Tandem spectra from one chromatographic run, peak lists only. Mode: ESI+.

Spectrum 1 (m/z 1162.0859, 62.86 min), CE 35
630.466	12
723.189	13
771.344	14
779.925	28
780.574	13
827.923	12
829.569	10
830.484	15
836.379	6
837.266	34
866.205	9
867.475	8
878.044	7
878.874	13
887.031	45
887.803	32
916.082	27
923.349	12
924.046	7
936.675	24
937.461	41
938.157	10
948.874	8
949.982	7
963.924	18
973.129	100
974.094	11
1150.480	8

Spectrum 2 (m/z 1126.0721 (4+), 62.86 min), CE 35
600.594	5
657.472	16
705.333	4
714.286	27
715.061	8
870.282	4
1024.650	27
1062.650	5
1379.598	7
1380.352	10
1427.908	7
1535.838	57
1536.688	100
1537.987	4
1593.688	6

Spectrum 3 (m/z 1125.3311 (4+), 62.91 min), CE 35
600.660	8
656.555	16
657.422	6
713.558	10
714.368	15
715.030	4
1023.689	7
1024.376	12
1369.666	6
1378.898	10
1379.719	7
1425.728	10
1427.818	4
1503.221	4
1534.812	35
1535.742	100
1536.660	24
1593.213	5

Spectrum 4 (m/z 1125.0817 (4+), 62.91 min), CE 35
540.825	5
590.009	6
600.340	8
620.918	6
647.772	13
656.178	11
657.061	10
657.999	11
704.590	11
745.833	6
870.175	13
897.693	5
1023.948	19
1084.575	6
1090.920	5
1295.718	5
1313.893	5
1378.762	31
1379.712	6
1424.737	5
1426.043	10
1426.785	6
1427.999	9
1534.812	100
1535.534	60
1536.470	9
1537.870	6
1592.556	22

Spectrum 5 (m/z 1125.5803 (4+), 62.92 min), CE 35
543.279	7
599.739	4
600.495	8
656.855	10
657.656	19
700.933	5
704.771	9
712.965	5
713.858	22
714.530	41
869.937	5
1023.900	17
1024.604	25
1062.021	25
1084.489	4
1379.158	12
1379.944	26
1380.819	7
1427.718	21
1428.878	11
1503.853	10
1535.233	81
1535.940	100
1536.664	76
1537.645	4
1592.578	12

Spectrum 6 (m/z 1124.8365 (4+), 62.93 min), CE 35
655.867	24
658.166	12
673.773	4
700.695	14
713.479	17
784.291	6
819.741	9
868.668	9
1022.589	5
1023.549	18
1024.155	7
1049.563	5
1081.235	6
1106.955	6
1108.629	5
1153.995	5
1294.872	5
1378.179	5
1379.327	8
1398.166	6
1398.806	8
1424.468	11
1534.154	100
1535.308	63
1592.198	7

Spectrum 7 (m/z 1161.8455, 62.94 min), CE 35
695.530	14
723.188	19
744.258	11
752.651	10
770.797	34
779.838	29
780.586	22
800.603	11
830.447	18
836.023	27
837.194	52
838.188	13
872.777	25
873.612	16
878.506	31
881.283	11
886.380	20
887.221	34
916.800	18
923.190	16
936.895	29
937.877	25
971.875	20
972.740	100
973.704	58
1143.866	11
1149.360	16
1150.227	13

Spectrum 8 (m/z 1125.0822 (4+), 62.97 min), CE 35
599.773	5
657.121	23
713.092	13
713.991	23
803.117	6
860.531	4
918.490	4
919.588	4
1023.593	21
1024.563	9
1061.709	8
1080.179	4
1088.060	5
1199.648	7
1313.194	7
1314.386	5
1315.066	4
1330.577	4
1378.450	10
1379.474	7
1381.245	4
1426.707	8
1428.119	5
1503.139	10
1534.263	49
1535.111	100
1536.059	21
1592.272	12

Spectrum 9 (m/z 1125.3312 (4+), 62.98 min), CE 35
600.469	5
648.203	4
657.271	13
713.244	5
713.892	19
714.506	19
1023.756	8
1024.366	9
1025.398	5
1202.534	4
1379.547	15
1427.226	4
1502.912	4
1534.705	24
1535.627	100
1536.521	30
1592.042	4

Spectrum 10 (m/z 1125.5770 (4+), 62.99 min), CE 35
600.078	9
648.052	5
657.221	6
713.814	15
714.454	13
715.132	5
745.958	5
870.404	6
1023.969	13
1024.674	17
1062.710	5
1379.387	7
1380.125	12
1426.764	5
1427.953	7
1503.981	4
1535.349	44
1536.288	100
1593.262	4

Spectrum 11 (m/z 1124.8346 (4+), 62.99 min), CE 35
370.418	6
534.190	9
542.804	4
599.960	6
602.367	10
648.538	14
656.506	13
704.599	9
712.845	25
713.875	12
745.728	4
767.542	10
820.414	8
840.707	8
857.703	4
883.478	6
884.285	6
1023.840	52
1070.163	12
1143.704	9
1340.314	8
1379.042	12
1426.870	6
1502.963	8
1534.206	72
1534.812	100
1535.437	52
1591.717	29

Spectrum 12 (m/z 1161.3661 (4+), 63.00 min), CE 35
695.705	5
770.774	5
779.766	9
780.607	12
836.922	15
837.814	25
878.696	5
886.681	17
887.580	24
916.616	9
923.810	6
937.302	28
972.426	10
973.043	18
973.750	36
1348.930	19
1349.706	100
1350.483	37
1385.532	39
1386.330	19
1435.203	34
1435.993	32
1437.029	7
1485.028	17
1486.073	19
1542.033	7
1542.925	14
1627.033	7

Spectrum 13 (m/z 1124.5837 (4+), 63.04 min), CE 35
648.062	5
656.648	5
657.477	10
713.314	5
714.179	26
715.339	7
1024.270	23
1024.895	6
1379.295	5
1380.069	12
1426.734	5
1427.870	8
1534.740	14
1535.680	100
1536.538	61
1537.503	8
1592.961	11

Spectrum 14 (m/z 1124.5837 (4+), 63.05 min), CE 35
542.980	8
598.528	6
600.298	6
651.388	5
656.585	11
668.366	7
693.411	5
704.546	10
712.802	6
713.552	32
725.398	5
746.097	8
859.967	9
1023.508	23
1024.221	11
1061.211	13
1106.672	11
1214.405	10
1378.793	8
1425.738	14
1426.509	5
1428.036	6
1502.343	8
1533.882	22
1534.717	100
1535.578	37
1537.235	8
1592.166	13

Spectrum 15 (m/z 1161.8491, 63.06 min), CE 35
695.002	13
713.958	14
723.621	13
779.767	24
780.633	17
830.598	23
836.396	21
837.243	53
873.018	21
880.260	17
886.888	69
887.527	52
915.660	12
916.287	12
922.798	19
923.575	18
927.414	12
928.140	18
936.579	34
937.604	40
952.713	11
964.116	13
972.365	30
973.242	100
974.136	10
1047.764	25
1133.693	23
1134.609	12

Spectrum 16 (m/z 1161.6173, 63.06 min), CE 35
629.383	29
694.720	42
756.689	31
770.858	77
772.897	45
779.985	39
801.349	29
828.618	71
835.938	50
836.802	38
838.058	31
867.002	34
886.361	49
886.992	78
901.220	35
914.973	37
922.903	74
928.026	61
937.359	52
973.029	100
1005.530	30
1046.565	48
1047.746	60
1089.765	35
1128.777	30
1133.910	75
1143.179	34
1149.629	39

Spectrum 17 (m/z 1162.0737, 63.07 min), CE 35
695.474	7
723.229	9
773.292	7
780.216	27
830.281	9
837.129	32
838.121	11
859.510	7
873.066	13
877.933	8
880.199	7
886.837	45
887.494	34
915.882	37
916.708	12
923.398	23
928.652	7
937.177	77
938.154	10
948.667	9
949.523	9
971.410	7
973.238	100
974.310	17
1006.982	8
1133.782	12
1134.807	7
1150.153	7

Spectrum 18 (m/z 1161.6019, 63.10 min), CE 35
657.245	21
678.606	20
686.592	19
707.380	16
779.847	37
815.556	20
816.725	18
822.699	19
828.180	15
829.610	16
848.743	21
850.039	20
858.707	24
877.469	41
886.564	45
887.761	19
922.348	30
929.190	41
936.437	44
937.182	26
949.227	35
972.602	100
974.455	22
999.318	19
1047.719	25
1118.675	18
1134.031	21
1143.481	48

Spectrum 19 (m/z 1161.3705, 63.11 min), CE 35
694.234	57
695.248	26
697.307	23
702.857	24
722.627	25
735.606	45
779.132	21
836.578	25
864.486	20
865.805	30
870.632	21
872.780	52
873.457	33
886.233	19
887.113	100
909.182	21
915.687	31
922.317	98
927.472	32
935.916	22
936.786	41
937.450	20
949.496	43
972.376	74
1047.821	42
1128.450	30
1133.961	47
1150.253	41

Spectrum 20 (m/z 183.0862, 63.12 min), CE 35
128.988	11
141.937	6
146.997	60
164.963	100

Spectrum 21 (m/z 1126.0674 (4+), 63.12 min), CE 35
599.762	5
656.801	5
657.609	11
705.272	5
714.235	21
715.062	14
1024.475	14
1025.115	8
1379.741	7
1380.610	11
1427.872	6
1535.239	10
1536.229	100
1537.114	39
1593.504	8

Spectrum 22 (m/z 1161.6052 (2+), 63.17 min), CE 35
779.395	10
780.358	22
825.751	6
836.835	13
885.986	7
886.708	23
914.594	11
915.798	9
928.133	6
936.057	10
936.900	11
937.591	8
964.005	10
971.990	24
972.791	33
973.417	20
1005.576	6
1133.880	18
1348.347	14
1348.976	100
1349.898	35
1384.823	20
1434.664	59
1435.551	48
1484.626	15
1485.427	7
1541.866	9
1627.939	9

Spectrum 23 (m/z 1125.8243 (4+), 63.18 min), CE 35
591.279	5
600.382	5
657.109	20
657.881	7
705.460	5
714.279	39
715.054	13
870.607	7
1024.413	40
1062.357	9
1379.505	13
1380.423	15
1427.804	10
1428.984	7
1535.268	34
1535.900	91
1536.597	100
1537.573	7
1593.347	10

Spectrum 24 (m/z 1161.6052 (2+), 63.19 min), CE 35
779.715	15
780.712	15
836.669	15
837.663	23
877.867	8
879.681	10
887.207	25
887.888	8
916.439	10
936.681	17
937.700	27
949.152	7
964.175	7
972.969	35
973.635	28
1348.324	11
1349.117	71
1349.896	100
1350.767	14
1384.873	14
1385.876	54
1435.040	22
1435.975	54
1437.118	9
1485.477	22
1486.144	24
1542.130	7
1542.889	18

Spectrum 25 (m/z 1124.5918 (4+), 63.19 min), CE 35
577.331	6
591.290	4
647.979	8
649.627	5
713.475	12
714.596	9
801.401	5
869.617	9
880.730	7
979.458	12
992.447	8
999.154	5
1023.149	31
1056.507	17
1072.224	12
1083.692	8
1106.083	4
1191.920	7
1368.538	15
1425.983	5
1426.874	4
1533.846	100
1534.633	94

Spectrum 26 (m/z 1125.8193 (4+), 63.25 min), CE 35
600.264	7
656.814	11
657.526	24
705.625	7
713.945	17
714.604	39
870.424	6
1024.487	42
1062.326	8
1379.643	11
1380.285	13
1427.030	9
1427.833	11
1535.375	48
1535.983	100
1536.628	100
1537.496	8
1592.858	9
1593.633	9

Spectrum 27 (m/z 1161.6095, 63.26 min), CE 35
501.444	9
770.857	8
807.878	12
809.078	9
828.485	12
829.350	20
830.123	12
833.463	9
836.517	72
845.875	11
851.131	9
864.655	9
879.891	14
886.050	10
887.118	9
915.542	14
921.711	21
922.979	10
935.926	16
937.225	26
938.692	17
953.708	8
959.582	8
964.336	10
972.704	100
973.624	56
1107.026	11
1141.562	9

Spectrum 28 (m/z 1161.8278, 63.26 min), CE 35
630.524	18
669.743	14
715.320	18
716.556	14
761.829	14
771.278	20
773.450	19
779.175	24
780.238	90
785.800	14
827.995	19
836.704	100
837.480	25
858.070	15
873.252	23
877.784	45
886.688	70
887.466	23
915.998	25
923.390	18
928.890	21
936.440	49
937.201	72
937.949	25
972.373	44
973.262	68
974.092	46
1131.764	24

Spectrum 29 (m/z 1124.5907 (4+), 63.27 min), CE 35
491.345	6
563.395	27
598.461	10
655.827	19
699.225	21
704.715	21
713.257	47
714.529	14
861.121	8
932.680	6
943.838	17
957.838	8
991.662	18
1007.778	9
1023.735	25
1038.208	8
1106.413	19
1107.131	5
1136.534	8
1153.376	14
1377.750	5
1379.691	7
1398.043	11
1425.163	7
1428.049	37
1533.990	70
1534.957	100
1535.778	29

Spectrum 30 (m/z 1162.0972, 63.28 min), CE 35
695.658	18
713.740	13
722.884	17
723.536	24
771.533	16
780.176	68
780.998	12
829.897	16
836.218	15
837.203	63
838.433	24
867.451	16
876.958	11
878.263	15
880.192	11
886.641	21
887.639	35
916.079	21
922.808	19
937.328	80
938.096	38
949.291	22
963.728	14
964.789	11
972.551	38
973.441	100
1081.646	11
1134.869	13

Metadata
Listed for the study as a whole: Petroselinum crispum, blank sample
Instrument: LTQ-FT (Thermo Fisher Scientific)
Sample: treatment: cultivation shelf grown, 15N labeled; cultivar: Paramount; organism: Petroselinum crispum; tissue: shoot
Data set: LC-MS analysis of parsley
Repository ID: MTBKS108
